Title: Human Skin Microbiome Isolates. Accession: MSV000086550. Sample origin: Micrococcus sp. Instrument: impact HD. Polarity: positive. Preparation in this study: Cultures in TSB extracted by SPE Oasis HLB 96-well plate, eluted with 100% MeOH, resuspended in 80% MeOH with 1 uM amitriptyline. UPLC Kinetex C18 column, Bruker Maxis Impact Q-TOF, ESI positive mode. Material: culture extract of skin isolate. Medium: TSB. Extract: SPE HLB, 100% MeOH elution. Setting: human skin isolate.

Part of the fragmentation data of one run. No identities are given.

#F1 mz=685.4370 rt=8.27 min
685.4370 -> 100

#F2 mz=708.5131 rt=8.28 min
666.4557 -> 3 | 665.4565 -> 8 | 664.4618 -> 28 | 663.4547 -> 56 | 609.3950 -> 8 |
608.3918 -> 35 | 607.3903 -> 82 | 553.3383 -> 7 | 552.3313 -> 41 | 551.3272 -> 100 |
497.2722 -> 8 | 496.2661 -> 22 | 495.2622 -> 89 | 440.1985 -> 5 | 439.1975 -> 13 |
194.9838 -> 3

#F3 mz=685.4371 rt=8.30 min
685.4371 -> 100

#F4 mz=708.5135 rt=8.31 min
665.4564 -> 9 | 664.4565 -> 38 | 663.4539 -> 56 | 609.3976 -> 6 | 608.3923 -> 44 |
607.3915 -> 91 | 553.3348 -> 8 | 552.3295 -> 36 | 551.3272 -> 100 | 497.2758 -> 5 |
496.2665 -> 28 | 495.2634 -> 81 | 440.2096 -> 4 | 439.1981 -> 17

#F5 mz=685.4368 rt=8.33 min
685.4369 -> 100

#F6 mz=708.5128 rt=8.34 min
665.4600 -> 7 | 664.4584 -> 28 | 663.4561 -> 56 | 609.3957 -> 9 | 608.3931 -> 35 |
607.3907 -> 100 | 553.3320 -> 7 | 552.3300 -> 33 | 551.3269 -> 98 | 497.2676 -> 4 |
496.2670 -> 27 | 495.2629 -> 86 | 440.2023 -> 4 | 439.1986 -> 14

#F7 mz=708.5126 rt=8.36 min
665.4581 -> 7 | 664.4572 -> 36 | 663.4549 -> 63 | 609.3954 -> 8 | 608.3950 -> 46 |
607.3903 -> 89 | 553.3289 -> 8 | 552.3304 -> 50 | 551.3270 -> 100 | 497.2689 -> 5 |
496.2673 -> 30 | 495.2628 -> 94 | 439.1999 -> 15

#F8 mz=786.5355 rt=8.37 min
665.4546 -> 3 | 664.4556 -> 11 | 663.4547 -> 29 | 608.3935 -> 15 | 607.3902 -> 36 |
552.3306 -> 15 | 551.3271 -> 32 | 496.2675 -> 8 | 495.2623 -> 28 | 125.0585 -> 7 |
124.0614 -> 100 | 123.0701 -> 3 | 122.0708 -> 27 | 105.0422 -> 25

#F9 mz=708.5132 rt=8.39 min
665.4658 -> 8 | 664.4570 -> 29 | 663.4559 -> 55 | 609.3905 -> 10 | 608.3929 -> 41 |
607.3909 -> 76 | 553.3314 -> 9 | 552.3292 -> 38 | 551.3258 -> 100 | 497.2718 -> 6 |
496.2654 -> 31 | 495.2626 -> 78 | 440.2033 -> 4 | 439.2009 -> 17

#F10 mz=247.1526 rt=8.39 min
189.0919 -> 5 | 165.0912 -> 14 | 148.0641 -> 24 | 124.0619 -> 100 | 107.0319 -> 9 |
83.0292 -> 6

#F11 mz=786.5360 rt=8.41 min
665.4639 -> 3 | 664.4573 -> 11 | 663.4514 -> 22 | 609.3945 -> 4 | 608.3952 -> 15 |
607.3901 -> 31 | 553.3315 -> 3 | 552.3313 -> 15 | 551.3263 -> 30 | 497.2694 -> 3 |
496.2668 -> 11 | 495.2613 -> 25 | 439.1988 -> 4 | 125.0620 -> 8 | 124.0615 -> 100 |
123.0670 -> 4 | 122.0703 -> 13 | 105.0425 -> 13

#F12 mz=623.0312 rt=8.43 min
623.0316 -> 82 | 559.0157 -> 5 | 558.0162 -> 34 | 541.0095 -> 8 | 540.0037 -> 100 |
477.9850 -> 32 | 475.9918 -> 24 | 457.9797 -> 6 | 455.9828 -> 24 | 415.9690 -> 18 |
413.9710 -> 13 | 393.9643 -> 19 | 353.9499 -> 5 | 351.9547 -> 7 | 331.9438 -> 13 |
290.9158 -> 4 | 289.9320 -> 6 | 274.9208 -> 4 | 247.9166 -> 5 | 125.9660 -> 4

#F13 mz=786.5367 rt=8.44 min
665.4581 -> 3 | 664.4554 -> 10 | 663.4530 -> 23 | 609.3960 -> 4 | 608.3962 -> 15 |
607.3912 -> 33 | 552.3325 -> 12 | 551.3273 -> 34 | 496.2679 -> 7 | 495.2625 -> 29 |
439.1988 -> 4 | 125.0629 -> 13 | 124.0617 -> 100 | 122.0703 -> 17 | 105.0420 -> 15

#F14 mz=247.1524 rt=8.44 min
165.0919 -> 9 | 148.0638 -> 31 | 125.0600 -> 5 | 124.0616 -> 100 | 107.0319 -> 13 |
83.0313 -> 3

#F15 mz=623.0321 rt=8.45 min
623.0306 -> 100 | 558.0150 -> 43 | 541.0076 -> 11 | 540.0044 -> 95 | 478.9818 -> 5 |
477.9857 -> 38 | 475.9908 -> 20 | 457.9801 -> 9 | 455.9830 -> 25 | 415.9689 -> 14 |
413.9695 -> 20 | 395.9629 -> 6 | 393.9642 -> 26 | 351.9522 -> 8 | 331.9445 -> 17 |
290.9148 -> 5 | 289.9302 -> 9

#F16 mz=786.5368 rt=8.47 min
665.4612 -> 3 | 664.4595 -> 15 | 663.4552 -> 34 | 609.3985 -> 5 | 608.3954 -> 22 |
607.3913 -> 43 | 552.3328 -> 16 | 551.3266 -> 45 | 496.2646 -> 11 | 495.2635 -> 26 |
439.2020 -> 5 | 125.0594 -> 9 | 124.0619 -> 100 | 123.0687 -> 6 | 122.0705 -> 18 |
105.0425 -> 14

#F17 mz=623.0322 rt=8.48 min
623.0327 -> 100 | 559.0162 -> 6 | 558.0152 -> 31 | 541.0063 -> 13 | 540.0039 -> 82 |
478.9808 -> 4 | 477.9865 -> 35 | 475.9910 -> 14 | 457.9795 -> 5 | 455.9821 -> 21 |
415.9690 -> 8 | 413.9711 -> 12 | 395.9630 -> 6 | 393.9644 -> 20 | 373.9572 -> 4 |
353.9501 -> 7 | 352.9363 -> 4 | 351.9527 -> 12 | 331.9448 -> 13 | 329.9472 -> 5 |
311.9403 -> 4 | 309.9445 -> 4 | 291.9265 -> 4 | 289.9307 -> 7

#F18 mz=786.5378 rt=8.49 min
665.4607 -> 4 | 664.4593 -> 17 | 663.4547 -> 27 | 609.4038 -> 4 | 608.3947 -> 14 |
607.3889 -> 31 | 553.3306 -> 3 | 552.3293 -> 10 | 551.3274 -> 35 | 496.2659 -> 9 |
495.2650 -> 28 | 125.0604 -> 9 | 124.0615 -> 100 | 122.0707 -> 19 | 105.0419 -> 15

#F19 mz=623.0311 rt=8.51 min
623.0320 -> 89 | 558.0156 -> 29 | 541.0080 -> 12 | 540.0037 -> 100 | 478.9762 -> 4 |
477.9851 -> 43 | 475.9892 -> 21 | 457.9783 -> 6 | 455.9844 -> 18 | 415.9689 -> 9 |
413.9745 -> 8 | 393.9627 -> 17 | 354.9360 -> 4 | 352.9361 -> 4 | 351.9515 -> 9 |
331.9450 -> 13 | 311.9433 -> 4 | 290.9154 -> 6 | 289.9324 -> 9 | 269.9270 -> 4

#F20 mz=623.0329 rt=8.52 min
623.0311 -> 85 | 558.0165 -> 31 | 541.0037 -> 12 | 540.0043 -> 100 | 478.9787 -> 5 |
477.9849 -> 40 | 475.9889 -> 23 | 457.9786 -> 4 | 455.9827 -> 20 | 415.9664 -> 11 |
414.9691 -> 4 | 413.9699 -> 13 | 395.9621 -> 4 | 393.9644 -> 18 | 391.9655 -> 4 |
373.9539 -> 5 | 353.9492 -> 6 | 351.9527 -> 10 | 349.9543 -> 4 | 333.9418 -> 4 |
331.9461 -> 13 | 292.9114 -> 4 | 291.9232 -> 6 | 289.9333 -> 6 | 287.9338 -> 5 |
274.9193 -> 4 | 269.9227 -> 5 | 125.9659 -> 5

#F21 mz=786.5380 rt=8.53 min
784.2015 -> 6 | 783.6814 -> 5 | 783.1849 -> 7 | 664.4490 -> 7 | 663.4517 -> 26 |
608.3947 -> 15 | 607.3886 -> 39 | 563.4543 -> 6 | 552.3307 -> 21 | 551.3271 -> 35 |
496.2626 -> 8 | 495.2614 -> 28 | 179.0509 -> 5 | 125.0634 -> 11 | 124.0613 -> 100 |
123.0719 -> 6 | 122.0722 -> 37 | 105.0418 -> 29

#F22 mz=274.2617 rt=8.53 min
274.2622 -> 100 | 256.2487 -> 12 | 254.2338 -> 12 | 235.0721 -> 6 | 212.2179 -> 7 |
204.0759 -> 7 | 191.0682 -> 6 | 117.0433 -> 7 | 106.0593 -> 13 | 105.0412 -> 6 |
88.0447 -> 8

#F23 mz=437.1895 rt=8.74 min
437.1882 -> 100 | 435.2041 -> 3 | 326.1985 -> 3 | 303.1072 -> 4 | 229.1360 -> 5 |
90.9457 -> 3 | 80.9156 -> 2

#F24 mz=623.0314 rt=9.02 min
623.0308 -> 86 | 558.0148 -> 30 | 541.0085 -> 8 | 540.0035 -> 100 | 477.9861 -> 42 |
475.9913 -> 26 | 457.9815 -> 6 | 455.9822 -> 18 | 415.9654 -> 13 | 413.9731 -> 14 |
395.9661 -> 5 | 393.9648 -> 18 | 373.9523 -> 4 | 353.9422 -> 4 | 352.9401 -> 5 |
351.9516 -> 12 | 333.9380 -> 5 | 331.9458 -> 12 | 329.9453 -> 4 | 292.9168 -> 4 |
291.9266 -> 5 | 290.9173 -> 7 | 289.9297 -> 4 | 269.9235 -> 4

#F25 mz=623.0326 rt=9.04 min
623.0311 -> 95 | 558.0157 -> 33 | 541.0075 -> 12 | 540.0028 -> 100 | 477.9840 -> 34 |
475.9910 -> 17 | 455.9853 -> 19 | 415.9637 -> 13 | 413.9706 -> 12 | 393.9624 -> 23 |
353.9452 -> 4 | 351.9521 -> 8 | 331.9452 -> 12 | 329.9446 -> 4 | 289.9301 -> 6 |
287.9374 -> 5 | 248.9639 -> 5 | 125.9679 -> 6

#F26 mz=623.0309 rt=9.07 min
623.0308 -> 98 | 558.0129 -> 35 | 541.0073 -> 9 | 540.0038 -> 100 | 478.9880 -> 5 |
477.9839 -> 43 | 475.9906 -> 24 | 457.9768 -> 12 | 455.9826 -> 21 | 415.9655 -> 17 |
413.9716 -> 14 | 395.9614 -> 6 | 393.9660 -> 20 | 351.9561 -> 9 | 331.9451 -> 12 |
289.9300 -> 5 | 269.9250 -> 5 | 125.9653 -> 5

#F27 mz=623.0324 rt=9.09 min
623.0319 -> 90 | 558.0158 -> 37 | 541.0072 -> 10 | 540.0035 -> 100 | 478.9877 -> 5 |
477.9849 -> 37 | 475.9915 -> 19 | 457.9818 -> 5 | 455.9833 -> 15 | 415.9678 -> 16 |
413.9710 -> 13 | 411.9759 -> 4 | 395.9582 -> 6 | 393.9642 -> 23 | 373.9592 -> 5 |
353.9510 -> 6 | 352.9369 -> 4 | 351.9511 -> 9 | 333.9428 -> 5 | 331.9431 -> 10 |
329.9507 -> 4 | 291.9246 -> 5 | 290.9182 -> 4 | 289.9322 -> 8 | 287.9331 -> 5 |
269.9239 -> 4

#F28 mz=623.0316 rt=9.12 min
623.0317 -> 95 | 558.0167 -> 32 | 541.0092 -> 10 | 540.0028 -> 100 | 477.9871 -> 34 |
475.9899 -> 24 | 457.9782 -> 4 | 455.9835 -> 18 | 415.9664 -> 10 | 413.9707 -> 15 |
395.9648 -> 4 | 393.9633 -> 18 | 351.9529 -> 8 | 331.9437 -> 11 | 289.9329 -> 7

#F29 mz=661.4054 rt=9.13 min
661.4025 -> 11 | 658.3760 -> 8 | 607.3884 -> 11 | 552.3383 -> 9 | 551.3223 -> 7 |
521.4490 -> 5 | 496.2628 -> 5 | 495.2575 -> 22 | 468.4083 -> 7 | 467.4026 -> 17 |
439.1971 -> 13 | 226.9367 -> 13 | 216.9064 -> 5 | 196.9734 -> 6 | 194.9846 -> 100 |
158.9428 -> 12 | 136.0380 -> 5 | 107.9408 -> 5 | 90.9481 -> 6

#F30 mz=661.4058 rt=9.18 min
661.4028 -> 9 | 659.4530 -> 4 | 658.3773 -> 8 | 607.4073 -> 3 | 552.3274 -> 4 |
551.3322 -> 4 | 522.4594 -> 5 | 521.4562 -> 9 | 496.2624 -> 8 | 495.2615 -> 19 |
489.3927 -> 3 | 468.4099 -> 7 | 467.4048 -> 24 | 439.1973 -> 8 | 419.1797 -> 3 |
284.8041 -> 4 | 245.0995 -> 4 | 226.9358 -> 6 | 216.9077 -> 5 | 196.9771 -> 3 |
195.9887 -> 8 | 194.9846 -> 100 | 184.8700 -> 5 | 158.9435 -> 8 | 109.0721 -> 3 |
95.0569 -> 5 | 90.9456 -> 4

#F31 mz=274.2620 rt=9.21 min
274.2607 -> 100 | 272.2442 -> 6 | 256.2499 -> 17 | 254.2328 -> 11 | 230.1248 -> 7 |
214.0988 -> 5 | 212.2257 -> 8 | 148.0612 -> 6 | 106.0593 -> 11 | 105.0410 -> 5 |
91.0229 -> 6 | 88.0453 -> 13

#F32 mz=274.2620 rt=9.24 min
274.2618 -> 100 | 272.2495 -> 5 | 272.1388 -> 7 | 256.2496 -> 17 | 254.2319 -> 12 |
230.1292 -> 11 | 179.0646 -> 5 | 178.0618 -> 9 | 172.0710 -> 6 | 149.0677 -> 5 |
106.0579 -> 6 | 102.0632 -> 6 | 88.0463 -> 6

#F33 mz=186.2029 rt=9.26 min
186.2035 -> 100 | 184.0746 -> 11 | 143.0472 -> 4 | 74.0639 -> 13 | 72.0458 -> 5

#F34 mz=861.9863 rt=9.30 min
861.9857 -> 100 | 859.4630 -> 2 | 859.4057 -> 5 | 813.4509 -> 2 | 812.9484 -> 5 |
812.4461 -> 4 | 742.9391 -> 2 | 741.9582 -> 3 | 739.4465 -> 2 | 565.5163 -> 2 |
437.1964 -> 5 | 409.1960 -> 2 | 338.1269 -> 2 | 226.9334 -> 4 | 218.9009 -> 2 |
216.9081 -> 3 | 140.0450 -> 2 | 80.9163 -> 4

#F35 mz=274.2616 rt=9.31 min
274.2609 -> 100 | 257.2514 -> 4 | 256.2502 -> 19 | 254.2329 -> 7 | 230.1256 -> 7 |
178.0555 -> 3 | 106.0595 -> 14 | 88.0461 -> 16 | 72.0482 -> 4

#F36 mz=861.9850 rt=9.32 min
861.9839 -> 100 | 859.4199 -> 7 | 858.9232 -> 8 | 565.5096 -> 8 | 409.2108 -> 11 |
231.1541 -> 9 | 197.1075 -> 7

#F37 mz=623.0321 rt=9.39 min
623.0317 -> 94 | 558.0137 -> 35 | 541.0072 -> 9 | 540.0036 -> 100 | 477.9856 -> 40 |
475.9893 -> 21 | 457.9755 -> 6 | 455.9831 -> 18 | 415.9665 -> 15 | 413.9718 -> 16 |
393.9651 -> 22 | 373.9558 -> 4 | 353.9472 -> 4 | 351.9517 -> 8 | 333.9402 -> 4 |
331.9442 -> 12 | 329.9491 -> 5 | 290.9150 -> 5 | 289.9317 -> 7 | 287.9362 -> 4 |
269.9256 -> 5 | 125.9662 -> 4

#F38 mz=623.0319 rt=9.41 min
623.0312 -> 97 | 558.0159 -> 33 | 541.0070 -> 9 | 540.0054 -> 100 | 477.9856 -> 42 |
475.9906 -> 22 | 457.9789 -> 6 | 455.9831 -> 19 | 415.9675 -> 14 | 413.9726 -> 13 |
395.9613 -> 4 | 393.9641 -> 21 | 373.9577 -> 4 | 353.9468 -> 5 | 351.9509 -> 8 |
331.9460 -> 10 | 290.9157 -> 4 | 289.9306 -> 6 | 269.9251 -> 5 | 125.9666 -> 4

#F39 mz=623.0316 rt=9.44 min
623.0317 -> 96 | 558.0151 -> 33 | 541.0070 -> 9 | 540.0044 -> 100 | 477.9847 -> 38 |
475.9898 -> 24 | 457.9806 -> 7 | 455.9835 -> 19 | 415.9664 -> 14 | 413.9706 -> 15 |
395.9619 -> 4 | 393.9649 -> 22 | 373.9576 -> 4 | 353.9478 -> 4 | 351.9512 -> 8 |
331.9442 -> 13 | 291.9273 -> 5 | 289.9311 -> 6 | 269.9232 -> 4

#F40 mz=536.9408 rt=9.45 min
511.7607 -> 7 | 511.2607 -> 5 | 486.2402 -> 7 | 389.1824 -> 13 | 371.1675 -> 12 |
264.1300 -> 19 | 263.1259 -> 100 | 261.1094 -> 6 | 258.1315 -> 6 | 245.1154 -> 13 |
240.1222 -> 13 | 233.1144 -> 6 | 227.1429 -> 5 | 226.1389 -> 17 | 217.1167 -> 15 |
209.0771 -> 6 | 197.1101 -> 8 | 195.0946 -> 8 | 171.0562 -> 6 | 169.1133 -> 21 |
166.0669 -> 10 | 136.0526 -> 12 | 129.0783 -> 26 | 120.0546 -> 17 | 115.0624 -> 5 |
102.0260 -> 5 | 84.0502 -> 19 | 70.0324 -> 23

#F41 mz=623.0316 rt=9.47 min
623.0311 -> 91 | 558.0139 -> 30 | 541.0060 -> 10 | 540.0035 -> 100 | 478.9857 -> 4 |
477.9855 -> 38 | 475.9894 -> 21 | 457.9798 -> 6 | 455.9834 -> 18 | 415.9679 -> 14 |
413.9706 -> 16 | 395.9591 -> 4 | 393.9643 -> 23 | 351.9522 -> 9 | 331.9446 -> 10 |
289.9329 -> 7

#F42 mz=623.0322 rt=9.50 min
623.0316 -> 100 | 558.0153 -> 31 | 541.0076 -> 9 | 540.0036 -> 96 | 477.9854 -> 39 |
475.9890 -> 20 | 457.9789 -> 6 | 455.9829 -> 17 | 415.9658 -> 12 | 413.9706 -> 14 |
393.9643 -> 22 | 351.9511 -> 7 | 331.9449 -> 10 | 289.9310 -> 6

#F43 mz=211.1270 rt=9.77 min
211.1273 -> 82 | 209.1130 -> 7 | 194.0995 -> 10 | 183.1296 -> 44 | 167.1308 -> 7 |
164.9628 -> 34 | 155.1312 -> 16 | 155.0572 -> 13 | 154.0516 -> 100 | 153.0428 -> 15 |
148.9882 -> 9 | 146.9997 -> 12 | 146.9522 -> 14 | 138.1044 -> 64 | 134.9983 -> 19 |
132.9825 -> 9 | 122.9987 -> 36 | 116.9366 -> 8 | 114.0648 -> 30 | 112.0017 -> 12 |
110.0345 -> 10 | 104.9843 -> 11 | 98.0318 -> 41 | 92.9906 -> 13 | 90.8725 -> 7 |
86.0663 -> 29 | 72.0116 -> 15 | 70.0318 -> 46

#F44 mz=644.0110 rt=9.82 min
644.0074 -> 100 | 622.0250 -> 12 | 311.1948 -> 4 | 226.1037 -> 6 | 201.1065 -> 4 |
197.1059 -> 5 | 197.0851 -> 4 | 189.0684 -> 7 | 184.0937 -> 4 | 171.0543 -> 10 |
169.0770 -> 5 | 159.0541 -> 4 | 155.0605 -> 8 | 153.0807 -> 4 | 141.0786 -> 5 |
141.0443 -> 4 | 139.0644 -> 5 | 136.0371 -> 4 | 129.0771 -> 15 | 127.0614 -> 8 |
120.0545 -> 8 | 115.0599 -> 5 | 110.0448 -> 9 | 87.0696 -> 4 | 86.0661 -> 6 |
86.0277 -> 6 | 72.0466 -> 7 | 70.0318 -> 7

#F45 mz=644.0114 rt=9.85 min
644.0082 -> 100 | 623.0249 -> 5 | 622.0264 -> 13 | 597.2709 -> 5 | 353.1967 -> 4 |
300.1036 -> 4 | 268.1131 -> 5 | 227.0840 -> 4 | 226.1063 -> 4 | 211.1266 -> 7 |
197.1061 -> 4 | 189.0684 -> 5 | 172.0868 -> 4 | 171.0554 -> 19 | 169.0834 -> 4 |
155.0592 -> 9 | 145.0733 -> 6 | 143.0943 -> 8 | 143.0584 -> 7 | 141.0788 -> 7 |
129.0779 -> 8 | 128.0486 -> 4 | 127.0614 -> 10 | 120.0541 -> 5 | 115.0605 -> 12 |
110.0455 -> 11 | 86.0301 -> 4 | 70.0311 -> 9

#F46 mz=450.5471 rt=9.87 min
405.0223 -> 9 | 377.0122 -> 4 | 359.1336 -> 5 | 258.9736 -> 4 | 241.0453 -> 4 |
238.9656 -> 13 | 223.0338 -> 48 | 220.9919 -> 5 | 207.9880 -> 4 | 207.0207 -> 8 |
206.0261 -> 5 | 205.0210 -> 100 | 191.0027 -> 8 | 188.0118 -> 7 | 187.0087 -> 71 |
171.0547 -> 4 | 168.9965 -> 5 | 167.0030 -> 8 | 148.9895 -> 45 | 130.9769 -> 54 |
129.0749 -> 4 | 112.9650 -> 12 | 110.0432 -> 5 | 100.9621 -> 7 | 98.9486 -> 6

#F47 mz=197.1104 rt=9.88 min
197.1102 -> 52 | 195.0953 -> 4 | 180.0822 -> 11 | 179.0988 -> 6 | 170.1196 -> 5 |
169.1122 -> 33 | 155.0605 -> 7 | 154.0515 -> 100 | 153.0428 -> 22 | 148.9861 -> 5 |
141.1142 -> 19 | 141.0058 -> 5 | 137.0478 -> 7 | 136.9945 -> 6 | 130.9765 -> 7 |
130.9399 -> 4 | 127.0622 -> 4 | 126.0532 -> 8 | 124.9906 -> 7 | 124.0865 -> 38 |
112.0016 -> 4 | 100.0464 -> 8 | 98.0307 -> 53 | 92.9935 -> 5 | 83.0197 -> 4 |
72.0472 -> 25 | 70.0322 -> 36

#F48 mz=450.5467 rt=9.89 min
405.0241 -> 12 | 377.0077 -> 5 | 357.1024 -> 6 | 301.0741 -> 7 | 271.0305 -> 5 |
238.9627 -> 6 | 224.0344 -> 8 | 223.0337 -> 48 | 220.9946 -> 10 | 211.1260 -> 9 |
207.0169 -> 6 | 206.0270 -> 5 | 205.0209 -> 100 | 197.1102 -> 5 | 191.0052 -> 5 |
188.0115 -> 8 | 187.0086 -> 69 | 171.0454 -> 5 | 167.0020 -> 14 | 164.9656 -> 9 |
156.0574 -> 6 | 155.0587 -> 6 | 149.9897 -> 7 | 148.9904 -> 54 | 130.9773 -> 55 |
129.0785 -> 8 | 112.9642 -> 8 | 102.0274 -> 5

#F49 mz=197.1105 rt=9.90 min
197.1106 -> 51 | 180.0823 -> 9 | 176.9603 -> 7 | 174.9587 -> 4 | 169.1135 -> 32 |
154.0512 -> 100 | 153.0436 -> 14 | 141.1164 -> 13 | 137.0888 -> 4 | 137.0459 -> 4 |
130.9746 -> 7 | 126.0518 -> 4 | 125.0876 -> 4 | 125.0427 -> 7 | 124.9913 -> 8 |
124.0861 -> 63 | 123.0651 -> 5 | 114.9188 -> 4 | 112.0000 -> 6 | 100.0480 -> 17 |
98.0312 -> 55 | 83.0424 -> 4 | 82.0362 -> 4 | 72.0477 -> 17 | 70.0320 -> 43

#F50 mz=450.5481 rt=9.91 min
405.0231 -> 6 | 359.1273 -> 10 | 359.0929 -> 6 | 358.1022 -> 5 | 327.0970 -> 7 |
324.9485 -> 5 | 286.1337 -> 6 | 240.9592 -> 12 | 238.9637 -> 7 | 223.0327 -> 54 |
220.9936 -> 11 | 209.0140 -> 6 | 207.9853 -> 5 | 206.0252 -> 9 | 205.0207 -> 100 |
197.1092 -> 7 | 188.0123 -> 14 | 187.0083 -> 61 | 185.0122 -> 7 | 167.0012 -> 23 |
164.9644 -> 7 | 156.9945 -> 6 | 148.9896 -> 49 | 130.9772 -> 71 | 129.0772 -> 10 |
100.9634 -> 6 | 98.9462 -> 11 | 72.0484 -> 5

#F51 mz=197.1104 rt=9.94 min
197.1106 -> 56 | 180.0825 -> 7 | 176.9636 -> 4 | 169.1129 -> 47 | 155.0555 -> 6 |
154.0513 -> 100 | 153.0438 -> 18 | 152.0840 -> 6 | 149.9235 -> 4 | 149.0867 -> 4 |
141.1151 -> 20 | 141.0019 -> 4 | 137.0443 -> 7 | 130.9759 -> 5 | 126.0548 -> 5 |
124.9936 -> 8 | 124.0858 -> 55 | 112.0005 -> 10 | 110.0315 -> 6 | 100.0470 -> 11 |
99.0353 -> 5 | 98.9912 -> 4 | 98.0310 -> 39 | 91.0249 -> 4 | 72.0466 -> 20 |
71.0369 -> 4 | 70.0325 -> 33
